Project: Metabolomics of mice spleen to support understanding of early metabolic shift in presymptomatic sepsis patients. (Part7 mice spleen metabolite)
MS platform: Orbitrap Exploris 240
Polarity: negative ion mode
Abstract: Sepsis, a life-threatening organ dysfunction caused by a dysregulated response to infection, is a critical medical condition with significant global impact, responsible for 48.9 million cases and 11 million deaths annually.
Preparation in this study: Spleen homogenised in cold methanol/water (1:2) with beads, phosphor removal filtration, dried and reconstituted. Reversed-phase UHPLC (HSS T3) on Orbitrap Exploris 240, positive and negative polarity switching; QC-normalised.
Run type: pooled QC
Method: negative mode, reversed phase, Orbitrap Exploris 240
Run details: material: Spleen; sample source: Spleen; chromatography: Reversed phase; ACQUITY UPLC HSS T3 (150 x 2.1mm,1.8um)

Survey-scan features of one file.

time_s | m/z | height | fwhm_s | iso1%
106 | 261.942 | 5.7e4 | 3 | -
107 | 185.093 | 1.4e5 | 4 | -
107 | 199.899 | 1.1e5 | 10 | -
107 | 189.858 | 7.0e4 | 6 | -
107 | 344.866 | 6.8e4 | 6 | -
108 | 239.903 | 1.6e5 | 5 | -
108 | 375.037 | 1.5e5 | 3 | -
108 | 233.930 | 1.3e5 | 28 | -
108 | 365.008 | 1.2e5 | 3 | -
108 | 354.979 | 9.9e4 | 3 | -
108 | 356.976 | 6.4e4 | 3 | -
108 | 154.947 | 8.4e4 | 24 | -
109 | 748.398 | 9.4e4 | 3 | -
109 | 374.987 | 7.5e4 | 5 | -
110 | 89.024 | 3.0e5 | 13 | -
110 | 407.016 | 1.7e5 | 3 | -
110 | 251.115 | 1.5e5 | 3 | -
110 | 240.937 | 1.2e5 | 5 | -
110 | 324.036 | 1.2e5 | 3 | -
110 | 242.015 | 1.2e5 | 3 | -
110 | 373.927 | 1.1e5 | 4 | -
110 | 243.942 | 9.9e4 | 3 | -
110 | 258.999 | 8.1e4 | 4 | -
110 | 252.962 | 7.4e4 | 4 | -
110 | 318.953 | 6.6e4 | 5 | -
110 | 335.076 | 6.5e4 | 3 | -
110 | 389.005 | 6.2e4 | 3 | -
110 | 407.932 | 6.0e4 | 3 | -
110 | 270.010 | 4.9e5 | 3 | 9
110 | 251.973 | 3.7e5 | 3 | -
110 | 419.933 | 3.4e5 | 4 | 24
110 | 400.055 | 3.3e5 | 3 | 19
110 | 322.039 | 3.1e5 | 3 | -
110 | 446.061 | 3.1e5 | 3 | 17
110 | 330.072 | 2.7e5 | 3 | -
110 | 349.120 | 2.4e5 | 3 | -
110 | 250.965 | 2.2e5 | 5 | -
110 | 517.134 | 1.6e5 | 3 | -
110 | 241.944 | 1.4e5 | 3 | -
110 | 286.062 | 1.3e5 | 3 | -
110 | 278.049 | 1.1e5 | 3 | -
110 | 253.970 | 1.1e5 | 3 | -
110 | 653.940 | 1.0e5 | 3 | 32
110 | 205.968 | 1.0e5 | 3 | -
110 | 307.000 | 9.4e4 | 4 | -
110 | 103.920 | 9.1e4 | 4 | -
110 | 303.005 | 8.5e4 | 3 | -
110 | 232.041 | 7.7e4 | 4 | -
110 | 89.941 | 7.7e4 | 3 | -
110 | 491.007 | 7.5e4 | 3 | -
110 | 303.114 | 7.4e4 | 3 | -
110 | 345.045 | 7.2e4 | 3 | -
110 | 329.990 | 7.2e4 | 3 | -
110 | 208.972 | 6.9e4 | 3 | -
110 | 319.961 | 6.7e4 | 3 | -
110 | 218.013 | 6.2e4 | 3 | -
110 | 87.925 | 6.1e4 | 4 | -
110 | 349.058 | 5.9e4 | 3 | -
111 | 143.935 | 1.0e5 | 25 | -
111 | 242.934 | 8.2e4 | 5 | -
111 | 349.868 | 7.2e4 | 18 | -
111 | 273.972 | 6.2e4 | 5 | -
112 | 328.982 | 1.7e5 | 5 | -
112 | 126.881 | 1.6e5 | 16 | -
112 | 582.866 | 9.1e4 | 5 | 29
112 | 304.034 | 6.1e4 | 2 | -
112 | 285.103 | 9.0e4 | 3 | -
112 | 209.834 | 8.4e4 | 3 | -
112 | 238.875 | 6.2e4 | 3 | -
113 | 161.850 | 9.1e4 | 3 | -
113 | 236.930 | 8.1e4 | 13 | -
114 | 89.024 | 3.1e5 | 6 | -
114 | 304.869 | 2.0e5 | 15 | -
114 | 348.859 | 2.0e5 | 28 | -
114 | 243.099 | 1.2e5 | 3 | -
114 | 323.029 | 9.3e4 | 3 | -
114 | 233.078 | 7.4e4 | 3 | -
114 | 460.126 | 4.0e5 | 2 | -
114 | 303.029 | 2.3e5 | 3 | -
114 | 305.029 | 1.7e5 | 3 | -
114 | 317.097 | 1.4e5 | 3 | -
114 | 331.963 | 1.2e5 | 3 | -
114 | 286.026 | 8.7e4 | 3 | -
114 | 415.184 | 7.6e4 | 4 | 22
114 | 294.998 | 7.4e4 | 3 | -
114 | 307.025 | 6.9e4 | 3 | -
114 | 325.973 | 6.8e4 | 3 | -
114 | 293.989 | 6.2e4 | 3 | -
114 | 311.036 | 6.2e4 | 3 | -
114 | 346.031 | 5.7e4 | 3 | -
115 | 293.000 | 2.1e5 | 3 | -
115 | 291.992 | 2.1e5 | 3 | -
115 | 302.021 | 1.8e5 | 3 | -
115 | 319.073 | 1.0e5 | 3 | -
115 | 319.028 | 8.2e4 | 9 | -
115 | 344.031 | 7.0e4 | 3 | -
115 | 350.975 | 7.0e4 | 3 | -
116 | 339.838 | 9.9e4 | 9 | -
116 | 192.034 | 9.1e4 | 3 | -
116 | 160.842 | 4.4e5 | 16 | 4
